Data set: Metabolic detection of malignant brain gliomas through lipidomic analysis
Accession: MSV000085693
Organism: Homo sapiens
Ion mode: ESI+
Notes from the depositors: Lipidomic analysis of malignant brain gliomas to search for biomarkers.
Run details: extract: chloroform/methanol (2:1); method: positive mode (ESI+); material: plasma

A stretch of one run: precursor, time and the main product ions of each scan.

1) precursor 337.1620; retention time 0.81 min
peakList:
  59.061: 27
  80.949: 42
  82.946: 37
  90.977: 6
  103.076: 3
  164.930: 4
  205.041: 2
  208.872: 4
  208.891: 4
  280.020: 3
  297.021: 3
  297.194: 86
  337.163: 100

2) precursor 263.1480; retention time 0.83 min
peakList:
  96.923: 18
  127.125: 31
  129.132: 100
  130.142: 66
  131.139: 98
  142.948: 19
  163.085: 57
  164.931: 66
  205.134: 10
  221.127: 32
  222.130: 11
  223.142: 92
  245.184: 17
  263.151: 45

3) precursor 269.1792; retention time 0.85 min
peakList:
  59.061: 29
  80.949: 20
  82.946: 9
  85.012: 11
  87.027: 18
  92.017: 15
  100.076: 6
  115.022: 100
  126.075: 8
  143.016: 14
  160.043: 40
  164.930: 7
  252.036: 7
  269.178: 32

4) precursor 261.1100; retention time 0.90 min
peakList:
  59.061: 20
  98.976: 6
  113.060: 36
  116.987: 5
  127.125: 6
  129.132: 20
  130.142: 9
  131.139: 19
  159.011: 6
  164.931: 20
  177.019: 9
  202.126: 6
  214.217: 16
  261.109: 100

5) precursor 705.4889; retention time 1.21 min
peakList:
  59.061: 100
  102.128: 27
  705.488: 12

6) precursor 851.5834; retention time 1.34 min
peakList:
  59.061: 100
  102.128: 12
  851.584: 12

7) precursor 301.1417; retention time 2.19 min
peakList:
  83.118: 2
  92.084: 4
  98.881: 2
  106.066: 3
  108.019: 2
  135.145: 2
  152.811: 2
  301.142: 100

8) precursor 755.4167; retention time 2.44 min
peakList:
  59.061: 100
  88.113: 19
  755.417: 14

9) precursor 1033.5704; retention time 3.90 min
peakList:
  92.091: 4
  301.140: 3
  378.671: 2
  413.267: 71
  414.271: 7
  643.293: 100
  644.295: 13
  704.564: 3

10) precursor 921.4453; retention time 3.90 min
peakList:
  79.953: 3
  229.218: 4
  280.082: 4
  301.141: 54
  471.139: 4
  643.292: 100
  644.299: 17

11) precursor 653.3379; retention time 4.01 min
peakList:
  57.071: 12
  83.050: 100
  117.010: 48
  147.021: 6
  147.081: 4
  189.032: 39
  211.052: 7
  241.063: 18
  245.094: 12
  353.189: 6
  383.198: 5
  391.107: 13
  447.170: 41
  653.338: 72

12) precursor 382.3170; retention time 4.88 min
peakList:
  52.974: 18
  59.061: 55
  92.090: 27
  102.129: 37
  103.076: 33
  103.132: 34
  382.316: 100
